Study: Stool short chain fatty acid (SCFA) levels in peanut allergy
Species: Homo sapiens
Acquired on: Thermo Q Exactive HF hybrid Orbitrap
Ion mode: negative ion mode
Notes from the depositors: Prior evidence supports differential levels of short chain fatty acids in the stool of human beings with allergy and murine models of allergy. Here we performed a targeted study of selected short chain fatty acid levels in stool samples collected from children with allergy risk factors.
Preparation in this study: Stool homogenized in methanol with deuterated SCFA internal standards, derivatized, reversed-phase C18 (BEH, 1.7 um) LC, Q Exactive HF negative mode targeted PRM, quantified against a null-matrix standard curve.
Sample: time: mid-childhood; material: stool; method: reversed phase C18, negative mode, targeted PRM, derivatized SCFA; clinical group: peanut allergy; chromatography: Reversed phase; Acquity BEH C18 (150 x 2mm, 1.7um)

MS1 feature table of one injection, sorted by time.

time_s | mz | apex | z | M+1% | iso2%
636 | 361.0641 | 1.1e4 | - | - | -
636 | 304.9148 | 8.2e3 | - | - | -
636 | 331.0389 | 7.4e3 | - | - | -
636 | 267.9093 | 7.2e3 | - | - | -
636 | 301.0281 | 6.6e3 | - | - | -
637 | 178.9933 | 2.1e4 | - | - | -
637 | 424.0119 | 9.1e3 | - | - | -
637 | 156.8941 | 8.5e3 | - | - | -
637 | 351.0353 | 8.0e3 | - | - | -
637 | 481.0297 | 7.2e3 | - | - | -
637 | 299.0446 | 6.8e3 | - | - | -
637 | 385.0147 | 9.6e3 | - | - | -
637 | 155.8735 | 8.7e3 | - | - | -
637 | 258.9814 | 1.2e4 | - | - | -
637 | 281.0063 | 1.2e4 | - | - | -
638 | 322.0785 | 1.0e4 | - | - | -
638 | 306.9992 | 9.4e3 | - | - | -
638 | 457.2455 | 9.2e3 | - | - | -
638 | 235.0203 | 7.7e3 | - | - | -
638 | 242.1764 | 7.2e3 | - | - | -
638 | 323.0339 | 6.6e3 | - | - | -
638 | 219.0086 | 6.1e3 | - | - | -
638 | 347.1004 | 2.6e4 | - | - | -
638 | 229.8744 | 8.5e3 | - | - | -
638 | 398.9906 | 8.3e3 | - | - | -
638 | 153.8679 | 8.1e3 | - | - | -
638 | 164.9283 | 7.9e3 | - | - | -
638 | 356.8313 | 6.3e3 | - | - | -
639 | 330.1102 | 8.2e3 | - | - | -
639 | 193.9265 | 7.9e3 | - | - | -
639 | 367.0604 | 6.6e3 | - | - | -
639 | 466.9983 | 9.0e3 | - | - | -
639 | 267.9093 | 7.7e3 | - | - | -
639 | 477.0188 | 7.5e3 | - | - | -
639 | 261.1893 | 2.7e4 | - | - | -
639 | 150.9461 | 8.5e3 | - | - | -
639 | 219.8455 | 8.0e3 | - | - | -
639 | 209.9189 | 7.2e3 | - | - | -
639 | 365.0449 | 9.9e3 | - | - | -
639 | 298.8879 | 6.9e3 | - | - | -
639 | 163.9408 | 6.4e3 | - | - | -
640 | 342.9841 | 1.2e4 | - | - | -
640 | 330.8999 | 8.9e3 | - | - | -
640 | 285.0372 | 7.1e3 | - | - | -
640 | 212.9974 | 7.0e3 | - | - | -
640 | 421.0322 | 6.9e3 | - | - | -
640 | 317.0029 | 7.1e3 | - | - | -
640 | 366.9841 | 6.6e3 | - | - | -
640 | 375.0292 | 6.3e3 | - | - | -
640 | 247.0202 | 7.0e3 | - | - | -
640 | 495.0296 | 1.0e4 | - | - | -
640 | 232.9353 | 9.3e3 | - | - | -
641 | 236.9992 | 7.8e3 | - | - | -
641 | 319.0806 | 8.0e3 | - | - | -
641 | 335.0542 | 6.7e3 | - | - | -
641 | 319.0188 | 8.6e3 | - | - | -
641 | 377.0450 | 8.0e3 | - | - | -
641 | 254.9901 | 7.4e3 | - | - | -
641 | 409.0316 | 7.4e3 | - | - | -
641 | 196.9546 | 7.1e3 | - | - | -
642 | 466.9984 | 9.2e3 | - | - | -
642 | 248.0803 | 7.9e3 | - | - | -
642 | 271.0381 | 7.8e3 | - | - | -
642 | 475.0231 | 7.0e3 | - | - | -
642 | 218.0571 | 1.0e4 | - | - | -
642 | 329.0233 | 8.1e3 | - | - | -
642 | 152.9962 | 7.9e3 | - | - | -
642 | 193.9265 | 7.7e3 | - | - | -
642 | 174.9151 | 6.1e3 | - | - | -
642 | 255.1515 | 1.7e4 | - | - | -
642 | 415.0017 | 1.1e4 | - | - | -
642 | 242.1764 | 8.8e3 | - | - | -
642 | 485.0255 | 8.5e3 | - | - | -
642 | 161.9130 | 6.9e3 | - | - | -
642 | 425.0065 | 6.6e3 | - | - | -
642 | 229.1447 | 1.9e4 | - | - | -
642 | 152.0220 | 1.2e4 | - | - | -
642 | 338.9884 | 8.1e3 | - | - | -
642 | 459.0283 | 8.0e3 | - | - | -
643 | 299.0124 | 9.9e3 | - | - | -
643 | 216.9372 | 9.2e3 | - | - | -
643 | 162.0190 | 9.1e3 | - | - | -
643 | 236.9993 | 7.7e3 | - | - | -
643 | 203.0135 | 7.6e3 | - | - | -
643 | 360.9940 | 6.6e3 | - | - | -
643 | 235.0202 | 6.5e3 | - | - | -
643 | 330.8999 | 7.5e3 | - | - | -
643 | 224.9990 | 1.1e4 | - | - | -
643 | 302.8996 | 6.7e3 | - | - | -
643 | 422.1844 | 2.6e4 | - | - | -
643 | 288.0941 | 1.6e4 | - | - | -
644 | 296.1257 | 2.3e4 | - | - | -
644 | 426.9831 | 1.1e4 | - | - | -
644 | 293.1799 | 9.0e3 | - | - | -
644 | 285.0012 | 8.2e3 | - | - | -
644 | 405.0014 | 7.4e3 | - | - | -
644 | 259.9341 | 8.0e3 | - | - | -
644 | 306.9991 | 7.2e3 | - | - | -
644 | 251.1172 | 1.0e4 | - | - | -
644 | 216.9929 | 7.8e3 | - | - | -
644 | 314.8746 | 7.4e3 | - | - | -
644 | 409.0311 | 6.0e3 | - | - | -
645 | 166.9263 | 9.2e3 | - | - | -
645 | 184.8894 | 9.0e3 | - | - | -
645 | 217.8540 | 7.3e3 | - | - | -
645 | 192.9891 | 7.2e3 | - | - | -
645 | 315.1818 | 1.6e4 | - | - | -
645 | 248.0803 | 9.6e3 | - | - | -
645 | 319.0231 | 8.3e3 | - | - | -
645 | 344.9797 | 7.6e3 | - | - | -
645 | 297.0372 | 7.1e3 | - | - | -
645 | 258.9164 | 9.2e3 | - | - | -
645 | 436.1020 | 8.2e3 | - | - | -
645 | 299.0170 | 8.1e3 | - | - | -
645 | 313.0326 | 7.1e3 | - | - | -
645 | 377.0450 | 6.8e3 | - | - | -
645 | 302.8996 | 6.7e3 | - | - | -
645 | 251.0151 | 6.6e3 | - | - | -
645 | 212.9971 | 6.0e3 | - | - | -
646 | 236.9793 | 8.0e3 | - | - | -
646 | 230.9091 | 7.4e3 | - | - | -
646 | 443.8663 | 6.3e3 | - | - | -
646 | 434.9919 | 9.3e3 | - | - | -
646 | 429.0012 | 7.6e3 | - | - | -
646 | 273.9189 | 7.4e3 | - | - | -
646 | 334.9940 | 7.2e3 | - | - | -
646 | 220.9844 | 1.0e4 | - | - | -
646 | 282.9817 | 1.0e4 | - | - | -
646 | 245.0050 | 8.3e3 | - | - | -
646 | 247.0202 | 7.0e3 | - | - | -
646 | 153.8679 | 6.4e3 | - | - | -
647 | 187.8885 | 8.3e3 | - | - | -
647 | 152.9962 | 8.1e3 | - | - | -
647 | 485.0256 | 7.4e3 | - | - | -
647 | 482.2056 | 2.3e4 | - | - | -
647 | 234.9121 | 1.0e4 | - | - | -
647 | 304.9153 | 8.1e3 | - | - | -
647 | 251.0317 | 7.1e3 | - | - | -
647 | 258.9814 | 8.9e3 | - | - | -
647 | 331.0389 | 8.2e3 | - | - | -
647 | 330.8998 | 7.7e3 | - | - | -
647 | 248.9967 | 7.3e3 | - | - | -
647 | 162.0191 | 7.8e3 | - | - | -
647 | 451.0231 | 7.7e3 | - | - | -
648 | 429.0177 | 8.1e3 | - | - | -
648 | 345.0388 | 6.6e3 | - | - | -
648 | 229.8745 | 8.7e3 | - | - | -
648 | 369.1212 | 7.6e3 | - | - | -
648 | 377.2739 | 6.3e3 | - | - | -
648 | 483.3339 | 2.7e4 | - | - | -
648 | 262.9942 | 9.6e3 | - | - | -
648 | 398.9905 | 9.1e3 | - | - | -
648 | 361.0501 | 7.0e3 | - | - | -
649 | 356.9802 | 7.7e3 | - | - | -
649 | 425.0064 | 6.5e3 | - | - | -
649 | 306.9826 | 1.3e4 | - | - | -
649 | 172.8297 | 1.0e4 | - | - | -
649 | 262.8517 | 9.8e3 | - | - | -
649 | 235.8639 | 8.4e3 | - | - | -
649 | 159.9812 | 8.4e3 | - | - | -
649 | 306.9992 | 7.9e3 | - | - | -
649 | 285.0012 | 7.6e3 | - | - | -
649 | 209.9189 | 7.1e3 | - | - | -
649 | 259.9342 | 6.6e3 | - | - | -
649 | 343.0802 | 1.6e4 | - | - | -
649 | 429.0013 | 9.4e3 | - | - | -
649 | 219.8455 | 8.0e3 | - | - | -
649 | 236.9993 | 7.6e3 | - | - | -
650 | 254.8925 | 1.9e4 | - | - | -
650 | 394.9768 | 1.0e4 | - | - | -
650 | 334.9982 | 1.0e4 | - | - | -
650 | 405.0013 | 9.9e3 | - | - | -
650 | 256.8900 | 1.4e4 | - | - | -
650 | 430.9969 | 1.2e4 | - | - | -
650 | 388.9866 | 9.7e3 | - | - | -
650 | 385.0147 | 9.2e3 | - | - | -
650 | 425.0264 | 9.1e3 | - | - | -
650 | 272.0451 | 8.9e3 | - | - | -
650 | 163.9408 | 8.3e3 | - | - | -
650 | 227.0112 | 8.1e3 | - | - | -
650 | 254.9901 | 6.9e3 | - | - | -
650 | 212.9967 | 8.0e3 | - | - | -
650 | 318.8756 | 7.2e3 | - | - | -
651 | 166.0140 | 7.9e3 | - | - | -
651 | 305.1190 | 1.1e4 | - | - | -
651 | 356.2299 | 1.0e4 | - | - | -
651 | 292.0113 | 9.0e3 | - | - | -
651 | 245.0051 | 8.6e3 | - | - | -
651 | 381.0357 | 7.7e3 | - | - | -
651 | 443.8663 | 6.7e3 | - | - | -
651 | 187.1336 | 9.3e3 | - | - | -
651 | 216.9372 | 7.9e3 | - | - | -
651 | 212.9978 | 7.3e3 | - | - | -
651 | 422.1845 | 1.8e4 | - | - | -
651 | 351.1247 | 1.6e4 | - | - | -
651 | 227.1290 | 7.2e3 | - | - | -
652 | 317.0032 | 1.0e4 | - | - | -
652 | 293.1800 | 9.1e3 | - | - | -
652 | 295.0219 | 9.0e3 | - | - | -
652 | 187.8885 | 9.0e3 | - | - | -
